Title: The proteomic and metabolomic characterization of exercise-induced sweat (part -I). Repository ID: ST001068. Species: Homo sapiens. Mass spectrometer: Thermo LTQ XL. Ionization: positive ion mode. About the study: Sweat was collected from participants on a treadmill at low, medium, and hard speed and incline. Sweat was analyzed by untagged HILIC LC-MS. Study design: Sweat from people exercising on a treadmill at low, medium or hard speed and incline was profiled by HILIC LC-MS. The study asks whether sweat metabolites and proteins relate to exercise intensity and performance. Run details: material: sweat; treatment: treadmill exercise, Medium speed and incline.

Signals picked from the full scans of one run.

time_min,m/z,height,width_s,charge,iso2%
11.88,186.863,2.5e5,1,-,-
11.88,133.104,2.1e5,2,-,-
11.89,195.122,2.1e5,3,-,-
11.90,139.119,9.8e5,12,-,-
11.90,115.086,2.1e5,3,-,-
11.91,132.102,3.0e6,15,-,-
11.93,86.096,4.4e5,14,-,-
11.93,61.039,2.5e5,5,-,-
11.93,83.060,2.6e5,5,-,-
11.99,106.049,2.5e5,15,-,-
12.02,133.105,2.1e5,4,-,-
12.03,94.062,4.5e5,7,-,-
12.04,76.039,1.3e6,12,-,-
12.04,195.123,2.3e5,7,-,-
12.04,90.055,3.2e6,23,-,-
12.04,150.058,4.4e5,4,-,-
12.04,120.065,4.0e5,14,-,-
12.04,72.080,2.7e5,11,-,-
12.04,116.070,1.8e6,21,-,-
12.04,122.084,5.0e5,8,-,-
12.05,83.060,3.2e5,3,-,-
12.05,186.887,2.3e5,1,-,-
12.05,186.865,2.7e5,1,-,-
12.06,166.086,6.5e5,16,-,-
12.08,70.065,2.4e5,6,-,-
12.17,72.081,1.6e5,3,-,-
12.18,70.065,2.2e5,3,-,-
12.19,124.099,2.5e5,2,-,-
12.22,186.867,2.2e5,1,-,-
12.22,106.050,1.8e5,3,-,-
12.25,195.123,1.8e5,6,-,-
12.28,124.100,1.6e5,2,-,-
12.30,195.122,2.2e5,2,-,-
12.31,70.065,2.1e5,5,-,-
12.33,120.065,1.6e5,2,-,-
12.37,150.059,1.4e5,2,-,-
12.50,70.065,2.6e5,26,-,-
12.50,186.878,2.1e5,2,-,-
12.52,122.084,2.8e5,7,-,-
12.53,86.096,2.4e5,32,-,-
12.53,186.873,2.0e5,2,-,-
12.56,72.080,1.8e5,3,-,-
12.61,74.060,3.5e5,75,-,-
12.66,139.119,2.3e5,12,-,-
12.66,166.086,2.3e5,4,-,-
12.67,90.091,1.5e5,1,-,-
12.67,72.081,1.6e5,2,-,-
12.68,186.876,2.9e5,2,-,-
12.69,79.989,2.3e5,6,-,-
12.69,90.091,1.7e5,3,-,-
12.70,122.084,2.3e5,6,-,-
12.72,84.080,1.5e5,2,-,-
12.79,90.091,1.7e5,2,-,-
12.81,186.866,2.3e5,2,-,-
12.83,139.119,2.2e5,3,-,-
12.86,122.084,1.9e5,6,-,-
12.86,75.100,1.4e5,5,-,-
12.87,70.065,1.7e5,2,-,-
12.87,166.086,1.4e5,2,-,-
12.87,186.873,2.1e5,4,-,-
12.90,70.065,1.8e5,3,-,-
12.92,186.882,1.8e5,2,-,-
12.93,166.086,1.5e5,2,-,-
12.93,139.118,1.4e5,3,-,-
12.94,186.865,1.8e5,2,-,-
12.96,70.065,1.7e5,8,-,-
12.97,79.989,1.9e5,3,-,-
12.98,124.086,1.9e5,3,-,-
12.98,72.081,1.7e5,4,-,-
12.99,166.086,1.6e5,4,-,-
12.99,139.118,1.4e5,3,-,-
13.00,90.091,1.8e5,21,-,-
13.01,87.091,1.8e5,2,-,-
13.05,87.091,1.8e5,2,-,-
13.08,72.080,1.9e5,3,-,-
13.08,124.086,2.2e5,2,-,-
13.13,186.885,1.7e5,1,-,-
13.13,122.084,1.7e5,4,-,-
13.14,75.099,1.6e5,14,-,-
13.14,84.081,1.6e5,4,-,-
13.17,186.858,1.8e5,2,-,-
13.18,90.091,2.2e5,11,-,-
13.18,70.065,1.8e5,6,-,-
13.19,79.989,1.8e5,1,-,-
13.19,75.100,1.8e5,4,-,-
13.20,76.039,1.5e5,3,-,-
13.21,139.119,1.5e5,2,-,-
13.22,86.096,2.2e5,27,-,-
13.23,122.084,1.6e5,5,-,-
13.26,186.865,1.8e5,2,-,-
13.28,139.118,1.5e5,1,-,-
13.28,124.087,1.9e5,2,-,-
13.29,76.039,1.8e5,5,-,-
13.31,166.086,1.5e5,1,-,-
13.31,72.080,1.6e5,4,-,-
13.31,122.084,1.5e5,2,-,-
13.32,75.100,1.9e5,6,-,-
13.34,195.122,3.5e5,10,-,-
13.37,72.081,1.8e5,2,-,-
13.39,90.091,1.9e5,4,-,-
13.39,76.039,1.7e5,4,-,-
13.40,87.091,2.0e5,2,-,-
13.47,76.039,1.5e5,2,-,-
13.50,186.889,1.7e5,1,-,-
13.51,79.989,1.7e5,7,-,-
13.52,70.065,1.6e5,12,-,-
13.55,90.091,1.9e5,17,-,-
13.55,73.076,1.6e5,2,-,-
13.57,124.087,1.8e5,14,-,-
13.61,79.989,1.7e5,3,-,-
13.66,87.092,1.8e5,2,-,-
13.66,75.100,1.4e5,3,-,-
13.68,124.087,2.1e5,12,-,-
13.76,79.989,1.6e5,8,-,-
13.77,186.879,2.0e5,3,-,-
13.82,186.881,1.7e5,1,-,-
13.84,76.039,1.4e5,2,-,-
13.85,90.091,1.4e5,7,-,-
13.89,70.065,1.9e5,5,-,-
13.90,90.091,1.4e5,3,-,-
13.98,186.887,1.5e5,2,-,-
13.99,124.086,1.6e5,7,-,-
14.00,86.096,1.6e5,7,-,-
14.10,217.104,1.6e5,1,-,-
14.15,75.100,1.4e5,3,-,-
14.15,76.039,1.4e5,1,-,-
14.20,75.100,1.6e5,1,-,-
14.21,186.853,1.6e5,1,-,-
14.24,86.096,1.5e5,12,-,-
14.30,83.060,1.8e5,1,-,-
14.30,75.099,1.4e5,4,-,-
14.36,86.096,1.5e5,3,-,-
14.38,186.871,1.6e5,2,-,-
14.42,105.042,1.4e5,3,-,-
14.43,124.086,2.1e5,24,-,-
14.48,186.883,1.5e5,2,-,-
14.50,186.867,1.9e5,2,-,-
14.60,83.060,1.4e5,1,-,-
14.64,195.121,2.0e5,4,-,-
14.74,124.086,2.0e5,7,-,-
14.78,86.096,1.6e5,13,-,-
14.80,186.858,1.6e5,2,-,-
14.85,217.104,1.4e5,4,-,-
14.85,83.060,1.6e5,1,-,-
14.88,186.873,1.6e5,4,-,-
14.90,86.096,1.5e5,2,-,-
14.91,186.877,1.5e5,2,-,-
14.94,186.860,1.5e5,2,-,-
14.96,186.875,1.8e5,2,-,-
14.96,124.086,1.8e5,11,-,-
15.03,217.104,2.4e5,5,-,-
15.04,86.096,1.4e5,3,-,-
15.16,186.873,1.5e5,2,-,-
15.24,124.086,1.9e5,30,-,-
15.30,186.862,1.5e5,2,-,-
15.30,217.104,2.6e5,1,-,-
15.30,112.086,2.3e5,2,-,-
15.30,105.042,1.9e5,7,-,-
15.35,86.096,1.5e5,10,-,-
15.41,217.104,1.8e5,4,-,-
15.42,195.122,1.6e5,9,-,-
15.47,186.883,1.6e5,2,-,-
15.54,195.122,1.7e5,18,-,-
15.54,83.060,1.5e5,4,-,-
15.55,217.104,2.3e5,2,-,-
15.56,186.882,1.6e5,1,-,-
15.58,186.885,1.6e5,1,-,-
15.62,186.874,1.6e5,1,-,-
15.65,186.871,1.7e5,2,-,-
15.69,217.104,1.7e5,1,-,-
15.76,86.096,1.4e5,7,-,-
15.76,186.881,1.4e5,1,-,-
15.86,86.096,1.4e5,5,-,-
15.91,186.883,1.8e5,2,-,-
15.91,195.122,1.5e5,8,-,-
15.91,186.867,1.5e5,3,-,-
15.95,124.087,1.9e5,26,-,-
16.13,217.104,1.4e5,2,-,-
16.15,186.882,1.6e5,1,-,-
16.19,217.105,2.6e5,2,-,-
16.19,195.123,2.0e5,8,-,-
16.22,86.096,1.4e5,15,-,-
16.24,186.872,1.5e5,3,-,-
16.29,186.883,1.5e5,2,-,-
16.34,195.122,1.7e5,22,-,-
16.34,186.876,1.6e5,1,-,-
16.43,217.104,1.9e5,5,-,-
16.49,86.096,1.6e5,4,-,-
16.52,217.105,1.5e5,2,-,-
16.57,124.086,1.5e5,20,-,-
16.59,86.096,1.6e5,5,-,-
16.68,195.123,2.1e5,1,-,-
16.79,186.886,1.5e5,2,-,-
16.83,186.864,1.5e5,2,-,-
16.84,74.060,2.2e5,4,-,-
16.87,186.865,1.7e5,1,-,-
16.92,186.857,1.4e5,2,-,-
16.97,217.104,1.5e5,2,-,-
17.03,124.086,1.5e5,13,-,-
17.09,124.086,1.4e5,5,-,-
17.12,195.122,1.9e5,22,-,-
17.22,186.883,1.5e5,3,-,-
17.23,86.096,1.4e5,3,-,-
17.34,87.091,1.5e5,2,-,-
17.41,186.876,1.7e5,2,-,-
17.41,124.087,1.6e5,1,-,-
17.42,195.122,1.5e5,10,-,-
17.56,217.104,1.7e5,4,-,-
17.59,73.076,1.5e5,2,-,-
17.61,186.859,1.5e5,3,-,-
17.63,195.122,1.7e5,9,-,-
17.65,186.878,1.8e5,4,-,-
17.65,217.104,1.5e5,4,-,-
17.68,124.086,1.4e5,9,-,-
17.97,87.092,1.4e5,2,-,-
18.05,186.874,1.8e5,2,-,-
18.09,195.122,1.7e5,12,-,-
18.12,124.086,1.5e5,5,-,-
18.23,186.880,1.5e5,2,-,-
18.29,186.871,1.5e5,4,-,-
18.40,124.086,1.7e5,5,-,-
18.49,186.855,1.4e5,2,-,-
18.51,195.122,1.7e5,13,-,-
18.52,124.087,1.7e5,3,-,-
18.66,217.104,1.6e5,4,-,-
18.71,217.104,2.5e5,3,-,-
18.76,90.055,1.8e5,22,-,-
18.87,124.086,2.0e5,3,-,-
18.87,186.876,1.6e5,2,-,-
18.92,186.877,2.0e5,1,-,-
18.97,86.096,1.4e5,1,-,-
18.99,195.123,1.4e5,1,-,-
19.02,90.055,1.5e5,15,-,-
19.07,195.122,1.5e5,5,-,-
19.11,74.060,1.8e5,24,-,-
19.15,217.104,1.9e5,6,-,-
19.19,195.122,1.7e5,9,-,-
19.22,124.087,1.4e5,1,-,-
19.23,90.055,1.5e5,4,-,-
19.30,124.086,1.6e5,9,-,-
19.34,217.104,1.5e5,3,-,-
19.53,74.060,1.9e5,47,-,-
19.58,90.055,1.7e5,13,-,-
19.74,186.880,1.5e5,3,-,-
19.79,195.122,1.5e5,19,-,-
19.81,124.087,1.4e5,23,-,-
19.89,195.122,1.8e5,6,-,-
20.00,217.104,1.9e5,4,-,-
20.03,195.122,1.6e5,11,-,-
20.06,186.871,1.5e5,2,-,-
20.18,90.055,1.6e5,18,-,-
20.26,124.087,1.4e5,12,-,-
20.27,186.883,1.4e5,1,-,-
20.37,186.878,1.4e5,2,-,-
20.54,87.092,1.5e5,4,-,-
20.61,90.055,1.8e5,15,-,-
20.62,195.122,1.5e5,5,-,-
20.67,186.871,1.5e5,2,-,-
20.68,74.060,1.8e5,26,-,-
20.72,186.867,1.5e5,2,-,-
20.73,90.055,1.7e5,6,-,-
20.79,124.087,1.6e5,4,-,-
20.87,90.055,1.5e5,7,-,-
20.90,195.122,1.4e5,15,-,-
21.00,90.055,1.6e5,12,-,-
21.06,195.122,1.4e5,1,-,-
21.08,87.091,1.5e5,5,-,-
21.08,73.076,1.4e5,3,-,-
21.11,195.122,1.4e5,6,-,-
21.22,217.104,1.9e5,3,-,-
21.23,90.055,1.6e5,3,-,-
21.25,186.868,1.5e5,2,-,-
21.30,124.086,1.5e5,10,-,-
21.32,186.864,1.6e5,1,-,-
21.42,217.104,1.9e5,3,-,-
